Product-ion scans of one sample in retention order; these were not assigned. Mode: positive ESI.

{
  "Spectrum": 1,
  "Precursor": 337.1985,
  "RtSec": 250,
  "peak_list": [[109.9306,9],[187.8616,7],[220.1643,5],[220.9505,12],[223.0857,9],[225.1177,15],[225.1386,11],[233.1128,12],[245.1115,7],[246.0971,11],[264.9700,13],[267.1548,13],[279.3434,9],[291.1956,11],[293.1706,12],[294.2398,11],[299.0939,7],[311.1780,11],[317.1716,10],[321.1504,7],[333.1264,8],[334.2971,7],[335.1942,14],[337.1963,100]]
}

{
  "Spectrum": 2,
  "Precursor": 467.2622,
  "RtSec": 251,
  "peak_list": [[121.0406,29],[125.0613,28],[137.1243,28],[147.0467,31],[157.9052,29],[163.1145,18],[167.0654,25],[187.0715,24],[191.1413,21],[205.1556,26],[209.0567,20],[227.1297,34],[245.1397,21],[263.9539,24],[266.1735,24],[269.1529,18],[276.1957,24],[277.1624,19],[288.2148,27],[290.2117,20],[363.1959,29],[365.1564,23],[369.2258,31],[378.2561,31],[393.1793,26],[417.2633,20],[433.3358,20],[447.1748,23],[449.2183,23],[456.2141,35],[464.2453,20],[465.0519,20],[465.1972,43],[465.2594,24],[465.2991,30],[467.2630,100]]
}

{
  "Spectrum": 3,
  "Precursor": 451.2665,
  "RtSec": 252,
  "peak_list": [[102.0655,28],[110.0706,26],[123.0396,25],[181.1012,25],[192.0945,24],[227.1321,25],[230.0630,28],[233.1677,25],[245.1429,24],[251.1214,23],[260.3191,23],[263.1267,24],[265.1380,23],[275.1581,28],[309.1699,23],[317.1613,27],[320.8012,23],[329.1861,22],[334.2428,27],[335.1968,30],[349.1605,27],[349.2125,23],[355.9318,25],[364.2177,35],[364.7230,25],[374.1949,31],[379.2554,33],[392.1924,27],[405.2640,25],[433.2791,25],[437.2890,22],[448.2486,25],[449.1298,24],[449.1846,31],[449.2531,77],[451.2694,100]]
}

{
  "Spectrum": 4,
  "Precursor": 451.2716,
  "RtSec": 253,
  "peak_list": [[175.0327,44],[207.0987,38],[211.9820,56],[226.1224,64],[227.1246,37],[233.1191,53],[235.0833,48],[254.3202,40],[257.1178,42],[266.1638,46],[267.1713,46],[279.1474,74],[289.7000,39],[329.1031,46],[337.2149,62],[337.9243,36],[339.9102,49],[348.1868,42],[362.0331,53],[375.1966,33],[377.2001,42],[393.2201,89],[394.1942,41],[406.9847,36],[408.2022,37],[416.3979,47],[431.2610,39],[433.2778,59],[434.1566,53],[434.2063,37],[445.8080,52],[448.3036,54],[449.2359,100],[449.3365,57],[449.4209,76],[449.7543,44]]
}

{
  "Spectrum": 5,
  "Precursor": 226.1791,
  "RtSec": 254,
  "peak_list": [[91.9288,36],[109.1080,30],[110.0727,36],[126.0001,36],[128.9325,38],[138.1026,38],[140.0555,51],[144.9617,18],[145.1031,27],[151.0119,43],[153.1250,39],[156.9762,41],[180.1769,29],[190.1657,25],[198.1762,29],[199.1819,25],[208.1728,38],[209.0366,31],[209.1574,39],[209.2006,48],[226.1830,100]]
}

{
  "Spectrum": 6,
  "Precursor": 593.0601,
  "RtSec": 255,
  "peak_list": [[155.1165,54],[159.1105,48],[178.0554,46],[207.0672,47],[214.9276,47],[247.0475,52],[261.1129,53],[279.1641,46],[285.1113,61],[289.1245,54],[291.1653,59],[297.1732,48],[311.0836,46],[315.1407,43],[321.1543,54],[336.2179,55],[348.7813,41],[358.1469,100],[361.1324,48],[365.1337,57],[375.1928,51],[387.1449,58],[396.2161,43],[422.2299,53],[445.2284,47],[464.1940,53],[481.7362,52],[502.2899,59],[547.3874,43],[565.8262,53],[566.6929,45],[580.7991,45],[581.3412,78],[589.3392,60],[590.3187,46],[591.3226,47]]
}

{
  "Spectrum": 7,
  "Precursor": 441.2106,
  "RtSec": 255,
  "peak_list": [[83.0080,9],[108.0544,10],[121.0454,9],[165.0624,12],[183.0294,10],[190.0615,9],[198.1104,7],[201.1248,10],[219.0644,10],[223.1425,12],[226.9432,8],[249.7577,9],[261.1097,15],[273.1644,10],[276.1759,9],[277.2155,11],[281.1796,8],[291.7838,8],[293.1725,9],[345.1778,12],[364.7687,10],[367.2132,8],[367.9496,11],[375.1774,8],[378.9145,8],[379.2168,9],[395.2184,8],[399.0856,10],[401.7819,9],[406.9969,9],[407.1575,11],[421.2163,10],[422.2463,8],[426.3213,9],[438.2386,9],[441.2096,100]]
}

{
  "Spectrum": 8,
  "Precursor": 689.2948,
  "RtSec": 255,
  "peak_list": [[96.0619,22],[120.0817,19],[120.9228,17],[131.0497,29],[144.9665,21],[181.0530,25],[203.0629,18],[207.0615,17],[233.0637,24],[250.0912,26],[269.1987,20],[277.0730,20],[277.1095,20],[294.1035,20],[311.0871,22],[321.1258,18],[321.2220,27],[325.1148,20],[369.1188,21],[435.2854,17],[438.2469,17],[462.1637,19],[519.2107,18],[553.3218,18],[557.2897,19],[594.3167,23],[632.3043,18],[639.2649,19],[647.8583,21],[659.3934,23],[685.6481,30],[686.7751,30],[687.2542,20],[687.3272,24],[687.3794,21],[689.2990,100]]
}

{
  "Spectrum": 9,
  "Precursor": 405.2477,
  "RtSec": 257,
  "peak_list": [[89.9266,14],[107.9717,12],[125.0997,18],[147.1071,14],[158.0979,12],[162.1273,13],[171.0979,14],[183.1075,15],[192.0919,12],[194.8213,13],[199.1342,19],[217.1417,34],[218.1507,18],[227.1304,25],[228.1260,13],[232.2357,19],[245.1379,54],[246.1482,13],[247.1445,15],[261.1065,18],[293.1827,12],[294.2231,13],[313.1899,15],[314.2016,14],[317.1649,12],[369.2303,58],[370.2242,14],[370.2294,14],[371.2402,15],[382.6818,13],[385.2519,17],[387.2361,100],[387.2716,22],[388.2505,31],[389.2323,12],[403.2259,13]]
}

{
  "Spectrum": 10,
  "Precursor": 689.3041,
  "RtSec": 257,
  "peak_list": [[129.0975,18],[133.0991,21],[134.9978,16],[161.0596,22],[191.0313,22],[193.0585,20],[205.0559,14],[215.1290,13],[227.0302,13],[245.1990,13],[262.1270,13],[316.1060,24],[327.1312,13],[337.1566,23],[349.1792,18],[350.2027,13],[355.1213,17],[369.0424,15],[383.2466,22],[437.2351,14],[438.1261,15],[449.2480,16],[467.2608,19],[473.1994,25],[521.2354,16],[546.0147,14],[563.2396,16],[617.6911,15],[627.2548,15],[632.3294,20],[659.1176,14],[664.2166,21],[685.3407,31],[685.7472,19],[686.5500,13],[689.3022,100]]
}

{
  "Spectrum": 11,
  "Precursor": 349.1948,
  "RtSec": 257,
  "peak_list": [[121.0630,31],[157.1234,16],[173.1159,33],[175.0617,13],[179.1060,14],[180.8014,15],[187.1151,19],[190.0944,20],[196.9048,7],[207.0988,14],[207.8843,21],[209.1575,15],[213.1020,10],[230.0691,20],[237.9790,25],[253.7525,25],[266.9209,17],[289.2125,22],[291.1590,28],[294.2094,6],[295.2276,20],[297.1320,25],[297.1801,20],[299.0908,15],[311.2100,16],[315.0347,3],[333.1740,21],[336.2800,10],[336.3056,17],[347.1854,33],[347.2012,25],[349.1973,100]]
}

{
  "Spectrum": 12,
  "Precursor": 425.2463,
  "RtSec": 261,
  "peak_list": [[101.0566,26],[108.9584,35],[109.0124,11],[110.9766,37],[120.0882,26],[122.1120,34],[147.0853,35],[165.1238,33],[188.9929,66],[223.2020,36],[242.2256,46],[293.2066,47],[295.2037,34],[299.1906,42],[314.2122,43],[315.1761,32],[317.1578,47],[331.1536,35],[346.2658,31],[355.1476,63],[366.9501,33],[370.2784,11],[373.0563,43],[374.1643,38],[395.2145,36],[403.0835,46],[404.6554,44],[409.2526,33],[415.4117,26],[422.2545,32],[423.1671,16],[423.2321,63],[423.2591,77],[425.2498,100]]
}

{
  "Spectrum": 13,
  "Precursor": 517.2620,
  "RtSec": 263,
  "peak_list": [[219.1585,61],[233.0825,45],[237.1689,45],[239.0700,29],[247.1224,26],[257.0793,52],[263.1299,50],[277.9382,45],[285.1212,33],[291.1617,100],[298.1653,33],[306.0838,20],[320.9151,38],[328.8322,38],[333.1628,38],[336.3783,25],[337.3756,33],[337.9973,19],[350.2061,39],[359.1757,29],[401.1116,38],[406.2140,55],[406.2421,43],[411.2477,48],[439.2430,38],[461.2524,61],[465.3221,32],[471.1101,52],[473.2422,36],[498.4875,88],[499.2832,40],[502.2583,36],[503.3383,25],[514.2337,76],[515.2475,46],[517.2664,43]]
}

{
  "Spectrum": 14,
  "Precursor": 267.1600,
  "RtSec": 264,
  "peak_list": [[84.0685,19],[121.0978,20],[135.1133,9],[143.0770,5],[208.1280,14],[209.1140,22],[209.2608,15],[213.1250,24],[219.1407,12],[222.8866,6],[223.0976,17],[229.2093,16],[231.1266,16],[245.1364,23],[249.1884,14],[265.1439,33],[265.1967,16],[267.1575,100]]
}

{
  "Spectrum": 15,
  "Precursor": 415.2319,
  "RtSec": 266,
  "peak_list": [[97.0750,26],[102.0916,24],[105.0672,20],[126.0962,28],[132.1455,20],[152.0506,23],[153.0462,17],[167.0732,18],[171.0998,20],[175.1117,18],[183.0994,25],[198.0879,26],[216.2631,23],[227.1265,32],[228.1446,25],[242.1759,21],[242.2999,18],[248.0683,20],[265.1970,20],[274.1093,20],[277.1127,20],[280.1592,18],[296.2612,27],[297.0771,21],[307.6703,22],[317.1046,19],[323.0974,28],[325.7825,25],[326.2138,26],[354.8437,25],[355.2000,20],[367.1788,24],[369.2143,25],[397.2155,20],[408.4717,33],[415.2291,100]]
}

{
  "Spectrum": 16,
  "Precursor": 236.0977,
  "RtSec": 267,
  "peak_list": [[97.0985,54],[147.9943,61],[153.0068,90],[163.0714,54],[171.1391,68],[177.0794,80],[179.0846,100],[197.1534,71],[199.1261,69],[212.1501,61],[213.0729,78],[217.1420,81]]
}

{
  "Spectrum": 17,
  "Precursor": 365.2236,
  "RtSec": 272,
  "peak_list": [[123.0440,48],[124.0882,48],[130.0399,55],[137.0614,53],[151.0998,38],[162.1120,24],[166.0533,56],[195.1019,78],[207.1244,52],[224.0351,48],[233.0461,68],[243.1028,31],[256.7763,58],[275.1778,52],[287.8667,24],[299.7518,12],[303.1659,30],[306.1778,45],[306.3520,18],[311.2308,45],[321.1754,36],[325.3550,41],[331.1750,52],[363.1130,40],[363.1699,98],[363.2157,100],[363.2534,43]]
}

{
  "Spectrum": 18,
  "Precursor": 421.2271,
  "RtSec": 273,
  "peak_list": [[86.0214,28],[119.0500,16],[122.0943,23],[133.1013,26],[139.0515,36],[148.1298,12],[165.0214,19],[167.0448,29],[193.0778,22],[211.0643,18],[245.1353,34],[252.1759,36],[277.2451,8],[278.1506,21],[280.7457,8],[296.1994,21],[327.1921,18],[337.1088,21],[339.1913,21],[362.1883,24],[363.2206,24],[370.6918,22],[379.1739,20],[393.9452,23],[395.1034,29],[401.2552,25],[402.2325,23],[402.2685,18],[403.1392,33],[403.2471,27],[416.2515,16],[419.1889,25],[419.2388,100],[419.2837,27]]
}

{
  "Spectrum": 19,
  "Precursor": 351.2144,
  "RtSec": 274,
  "peak_list": [[101.9770,12],[117.1144,24],[126.1677,11],[188.0254,6],[190.9184,18],[191.0642,14],[217.0569,16],[225.9099,10],[231.0632,16],[239.1439,18],[240.1699,23],[252.1411,14],[257.7563,12],[260.1231,15],[263.1654,17],[271.1646,29],[277.0298,7],[277.2551,16],[292.7635,7],[293.1280,13],[293.1757,12],[309.1522,9],[319.7112,16],[329.0560,14],[346.8769,11],[346.9547,8],[348.0233,14],[348.7402,14],[349.1959,36],[349.2698,18],[351.2170,100]]
}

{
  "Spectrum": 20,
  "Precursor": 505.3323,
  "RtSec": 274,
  "peak_list": [[120.0772,16],[143.1128,11],[147.0490,9],[162.0993,8],[176.9945,10],[207.1473,10],[226.8052,18],[233.1190,9],[235.1228,8],[250.1823,8],[251.2065,9],[254.8981,9],[277.1689,12],[302.1618,10],[306.7249,11],[307.1468,8],[309.1312,10],[327.1561,10],[329.1788,8],[331.1968,11],[333.1992,9],[352.1344,13],[363.2155,7],[363.2496,10],[405.2439,7],[426.1320,8],[435.1771,7],[445.8456,11],[449.2393,9],[460.1204,9],[482.0068,8],[493.5849,7],[503.2044,11],[503.2463,9],[503.2937,10],[505.3350,100]]
}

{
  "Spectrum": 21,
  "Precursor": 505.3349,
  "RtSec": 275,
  "peak_list": [[135.0047,10],[151.0240,11],[164.1201,12],[184.0755,10],[219.1085,11],[226.9491,10],[242.1635,10],[245.1241,11],[249.1917,10],[251.1845,12],[277.1723,22],[295.9768,10],[299.1388,13],[315.2466,15],[357.1719,12],[364.2518,9],[373.2176,11],[376.2227,11],[389.2388,9],[394.9967,11],[421.7024,11],[437.1849,10],[438.9095,15],[445.2198,9],[451.2750,9],[453.0059,12],[486.1187,8],[486.2284,9],[486.2898,11],[487.1504,16],[489.2921,9],[496.4634,18],[503.1554,9],[503.2898,19],[503.3455,12],[505.3322,100]]
}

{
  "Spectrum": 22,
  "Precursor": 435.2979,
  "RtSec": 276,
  "peak_list": [[121.1045,42],[122.8697,40],[126.0291,44],[137.1360,60],[145.1030,51],[160.1238,39],[196.0678,38],[212.2631,42],[224.1663,44],[225.0462,39],[227.1261,31],[237.2269,58],[238.2276,45],[238.2491,37],[247.1381,51],[255.2318,100],[256.2377,56],[291.9366,39],[320.1847,46],[323.1868,40],[333.2065,54],[355.2112,39],[368.1710,40],[369.6580,37],[375.1927,42],[390.1110,32],[391.1809,58],[391.4171,29],[399.2644,25],[416.2862,42],[419.2292,12],[419.2618,13],[432.1889,39],[432.2551,54],[432.2923,36],[433.2225,90]]
}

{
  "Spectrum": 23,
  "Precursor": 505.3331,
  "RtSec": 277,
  "peak_list": [[141.0984,11],[172.0803,11],[235.1350,11],[241.1579,14],[245.1303,12],[259.0969,14],[275.1580,13],[277.1391,10],[293.1859,12],[295.0461,9],[319.8250,13],[329.2112,10],[335.1967,10],[339.1326,9],[344.6859,11],[351.6975,11],[355.1436,11],[368.6522,12],[394.6644,10],[409.1113,14],[419.2413,12],[436.1866,12],[436.2531,11],[441.2851,11],[449.1507,11],[450.4296,10],[451.3763,10],[457.2091,10],[459.2456,11],[487.2469,9],[489.1599,10],[502.2829,10],[503.2433,20],[503.2749,17],[503.7448,15],[505.3330,100]]
}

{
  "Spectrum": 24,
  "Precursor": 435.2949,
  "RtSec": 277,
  "peak_list": [[163.1142,56],[173.2179,39],[210.7579,33],[217.0803,98],[219.2115,65],[228.0628,91],[237.2241,56],[238.1538,53],[246.1441,53],[251.1560,70],[253.1439,60],[255.2368,60],[256.2376,70],[256.2631,100],[277.0894,72],[279.2038,56],[292.7941,44],[294.6975,60],[295.2205,65],[302.2033,58],[316.1659,70],[319.1385,40],[356.1983,67],[361.2495,54],[367.1824,58],[375.2034,72],[398.2945,39],[417.2388,40],[421.2242,54],[428.9304,35],[433.1808,58],[433.2206,82],[433.2555,93]]
}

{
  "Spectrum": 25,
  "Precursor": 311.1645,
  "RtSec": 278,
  "peak_list": [[92.0605,14],[93.0735,25],[117.0734,16],[129.0703,17],[143.0818,18],[147.1214,25],[160.0583,20],[166.9137,15],[195.1770,22],[219.8721,22],[235.2266,18],[246.0973,22],[246.2159,17],[248.2306,20],[250.1806,23],[253.1376,20],[263.2429,20],[275.0887,14],[278.2481,98],[286.0360,18],[287.0940,17],[291.2010,17],[293.2166,19],[294.2126,14],[295.1795,50],[296.2645,27],[306.3137,8],[309.1382,26],[309.1927,21],[309.2537,28],[311.1681,100]]
}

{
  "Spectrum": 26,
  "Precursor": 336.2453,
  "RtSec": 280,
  "peak_list": [[121.0694,56],[156.0772,59],[167.0705,44],[177.1137,100],[181.9833,26],[218.2549,31],[219.0996,29],[223.1661,60],[225.0491,77],[226.1402,47],[229.1130,45],[231.1358,40],[234.1411,47],[235.1655,55],[243.1431,44],[251.1781,63],[271.1187,49],[274.0827,56],[275.2075,48],[276.2320,42],[278.1505,60],[287.1040,19],[293.1655,99],[300.2137,68],[300.8692,48],[303.1902,53],[317.1611,47],[318.2502,51],[321.2361,59],[329.7170,23],[331.1098,29],[331.1352,26],[334.1517,41],[334.1834,44],[334.2354,52],[336.2429,79]]
}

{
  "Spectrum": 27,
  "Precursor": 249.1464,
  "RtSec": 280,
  "peak_list": [[135.0491,65],[135.0810,18],[136.0822,49],[167.1143,51],[169.9175,46],[201.1387,29],[217.1185,52],[247.0035,43],[247.1265,100],[249.1466,81]]
}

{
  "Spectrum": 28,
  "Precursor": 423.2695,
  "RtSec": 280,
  "peak_list": [[119.0913,22],[140.0742,26],[141.0677,19],[149.1368,19],[154.8513,20],[253.1724,23],[260.8748,17],[261.0355,14],[263.2041,15],[275.1316,16],[281.7671,29],[286.2178,21],[291.7495,19],[294.7317,15],[295.1829,15],[303.2006,13],[307.1433,18],[308.9283,17],[311.1992,22],[323.1080,14],[341.1956,25],[349.2086,16],[353.1921,28],[357.1003,18],[361.2041,19],[368.0257,22],[379.1390,14],[379.1700,15],[381.1918,14],[407.2737,25],[412.1523,16],[420.2281,19],[421.2230,38],[421.2588,100],[421.4285,14],[423.2701,27]]
}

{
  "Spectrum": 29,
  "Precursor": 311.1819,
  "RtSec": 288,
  "peak_list": [[139.1454,14],[174.1490,13],[193.1580,13],[211.1713,10],[218.0344,9],[231.2085,7],[232.0991,5],[235.2052,12],[239.2055,9],[247.2132,9],[247.9648,14],[249.2168,12],[254.2757,13],[265.0835,10],[271.2632,10],[271.2892,12],[275.2024,14],[277.2073,12],[279.1540,11],[283.0180,9],[292.2053,9],[293.1757,7],[293.2034,10],[293.7519,5],[295.2445,8],[296.2508,13],[300.1482,11],[309.1312,13],[309.1662,20],[309.2101,7],[311.1826,100]]
}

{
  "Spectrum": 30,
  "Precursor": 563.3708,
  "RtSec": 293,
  "peak_list": [[88.1238,17],[93.0736,21],[166.0945,18],[177.0556,17],[185.0761,17],[204.1108,24],[214.1173,21],[219.1027,18],[231.0030,17],[236.1343,23],[245.1710,24],[248.0277,17],[250.1511,22],[257.2520,19],[280.0394,23],[297.2385,20],[305.1795,24],[323.2658,17],[324.1968,23],[339.2062,21],[345.1779,22],[346.0548,18],[353.2373,18],[374.1968,18],[376.2268,17],[399.1294,17],[405.1361,18],[435.2274,30],[452.5107,23],[465.2453,21],[474.6553,18],[539.6805,22],[561.2686,20],[561.3356,48],[561.8047,30],[563.3737,100]]
}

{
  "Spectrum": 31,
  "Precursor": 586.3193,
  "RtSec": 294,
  "peak_list": [[133.0888,100],[134.8776,58],[153.0980,81],[173.1421,63],[194.1136,63],[203.1310,58],[223.1128,60],[226.9463,75],[251.0490,77],[271.2665,95],[277.1801,88],[286.2181,63],[294.1660,74],[305.2212,86],[316.8779,98],[319.1885,81],[345.1927,79],[356.2211,65],[361.1590,63],[378.2137,96],[399.2328,61],[455.4876,61],[463.1184,65],[477.1039,70],[490.2570,65],[491.2578,65],[492.0875,91],[500.2848,84],[501.6122,81],[515.2366,88],[521.9172,67],[545.2430,65],[549.2518,70],[567.3376,68],[569.3304,75],[584.2889,74]]
}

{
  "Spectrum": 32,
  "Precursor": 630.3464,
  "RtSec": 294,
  "peak_list": [[119.0849,77],[123.0816,72],[148.0912,88],[157.0835,82],[161.1152,82],[171.1366,60],[236.8842,60],[240.2287,75],[241.8850,56],[292.1239,61],[293.1760,72],[313.1794,63],[335.2006,86],[362.9276,61],[366.1956,67],[379.1587,51],[383.0791,68],[389.1919,54],[421.1388,51],[446.8383,79],[462.1723,77],[515.2773,74],[529.1855,63],[565.3690,61],[576.5526,56],[587.3264,56],[595.2945,100],[597.2997,58],[609.2518,51],[609.3254,65],[613.1734,72],[613.3311,61],[615.3438,72],[621.3123,53],[627.2997,65],[628.3638,68]]
}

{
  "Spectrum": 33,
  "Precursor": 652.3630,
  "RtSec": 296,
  "peak_list": [[143.8135,13],[146.0273,24],[155.0667,15],[180.0445,19],[197.1140,16],[218.1400,15],[251.1432,16],[269.1427,13],[279.1936,15],[307.1674,14],[327.7465,14],[339.2679,17],[381.4091,16],[413.2800,17],[414.2354,18],[417.2140,19],[448.9141,15],[459.2538,14],[479.9592,14],[525.7746,15],[584.6466,19],[586.3273,29],[596.7346,16],[605.3270,16],[606.2675,14],[612.9850,16],[618.0809,19],[632.2983,16],[641.3892,17],[641.8832,13],[642.3876,23],[649.2594,18],[649.4203,16],[649.8916,16],[650.3552,19],[652.3580,100]]
}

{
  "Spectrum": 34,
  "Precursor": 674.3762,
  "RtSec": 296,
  "peak_list": [[111.0414,16],[147.8513,22],[171.1155,21],[171.1389,22],[198.0624,15],[280.0289,15],[280.2555,18],[288.1772,24],[316.2860,18],[323.1543,19],[337.1980,18],[341.2431,15],[347.6703,15],[356.2715,16],[389.1794,16],[392.7685,16],[393.2143,15],[393.2419,20],[433.2358,14],[445.2613,18],[471.1746,14],[491.0320,14],[521.2663,15],[525.2819,15],[533.2856,14],[577.3834,15],[585.6432,15],[588.2856,16],[643.1092,14],[650.8191,19],[657.3643,16],[661.4588,15],[663.8641,16],[671.2890,52],[672.2849,44],[674.3731,100]]
}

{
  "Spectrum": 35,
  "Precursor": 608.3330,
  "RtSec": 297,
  "peak_list": [[126.0938,22],[137.0985,28],[171.1337,20],[199.0974,19],[226.9549,22],[227.9905,20],[265.1772,30],[285.1781,24],[291.1223,22],[293.1311,22],[293.1727,27],[293.2913,20],[294.2400,44],[295.2350,41],[297.2448,20],[323.1829,21],[335.1782,22],[335.2219,19],[338.2899,21],[350.1909,27],[355.2333,20],[371.2397,21],[387.1639,24],[393.1867,24],[396.8021,22],[420.2563,21],[429.2969,21],[465.2444,23],[541.9335,20],[572.3013,23],[590.2374,21],[595.8306,21],[605.4276,21],[606.3292,28],[606.7675,21],[608.3358,100]]
}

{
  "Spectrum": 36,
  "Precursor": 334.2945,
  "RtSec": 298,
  "peak_list": [[100.0307,13],[123.1036,16],[151.0363,14],[165.0879,20],[206.1888,16],[209.1228,16],[211.0874,10],[223.1394,9],[230.1203,13],[235.0893,16],[244.0969,16],[251.2412,19],[257.9545,17],[262.1429,16],[268.2687,20],[275.1547,14],[279.2304,12],[280.2657,13],[291.1924,15],[298.2650,14],[299.2813,17],[313.1509,13],[316.2892,45],[317.2640,11],[317.2888,55],[318.1580,6],[331.8963,4],[334.2921,100]]
}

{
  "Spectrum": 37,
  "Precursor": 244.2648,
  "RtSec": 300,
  "peak_list": [[95.0870,9],[112.9921,9],[118.0986,6],[123.1169,5],[135.0510,14],[137.0311,11],[154.0746,6],[168.8814,7],[172.0438,8],[175.0274,10],[175.0537,6],[186.0439,5],[187.1041,5],[190.1657,12],[196.1263,13],[201.1303,9],[205.9460,9],[226.1912,16],[227.2010,11],[244.2638,100]]
}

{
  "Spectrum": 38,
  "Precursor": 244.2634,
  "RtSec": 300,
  "peak_list": [[84.1050,15],[131.9694,5],[135.0509,12],[141.0913,15],[159.1330,9],[204.0566,10],[212.1731,14],[225.1148,16],[227.1920,7],[229.2154,16],[244.2613,100]]
}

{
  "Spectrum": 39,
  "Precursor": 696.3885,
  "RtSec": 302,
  "peak_list": [[97.0632,15],[145.0982,17],[171.1378,32],[172.1482,14],[218.0962,12],[233.0765,15],[239.1009,12],[245.1553,16],[286.1607,12],[295.1830,12],[313.1721,13],[327.1670,13],[335.2041,20],[375.2043,13],[385.9240,10],[386.1469,20],[393.1635,11],[406.2182,14],[415.2655,13],[442.8000,14],[445.2702,19],[479.1883,11],[564.2034,13],[581.3267,11],[633.2203,13],[636.7460,12],[652.8524,16],[656.2794,11],[675.3783,11],[685.3931,11],[686.3777,13],[692.3925,13],[693.3803,11],[693.8806,16],[694.4207,15],[696.3953,100]]
}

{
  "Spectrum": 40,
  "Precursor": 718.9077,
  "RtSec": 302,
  "peak_list": [[99.8676,33],[153.0462,33],[171.1378,50],[250.1415,26],[263.1461,28],[278.8615,27],[319.1777,27],[323.1547,28],[375.1850,23],[382.1952,23],[401.0281,23],[409.2766,25],[423.2610,33],[431.2213,28],[461.0432,25],[483.3012,31],[517.2849,23],[533.1116,27],[555.3179,26],[563.3906,28],[609.3251,30],[612.9661,24],[665.3915,41],[665.4531,31],[676.0043,29],[676.3717,31],[684.4654,25],[694.7302,31],[703.4128,23],[707.4363,31],[707.9068,25],[714.9460,23],[715.8616,23],[716.4155,29],[717.3317,38],[718.8986,100]]
}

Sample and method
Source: Homo sapiens
Instrument: maXis
Preparation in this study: Skin swabs extracted in 50% ethanol, analysed by LC-MS/MS on a Bruker maXis qTOF.
This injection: time: day 5; material: facial skin swab
Project: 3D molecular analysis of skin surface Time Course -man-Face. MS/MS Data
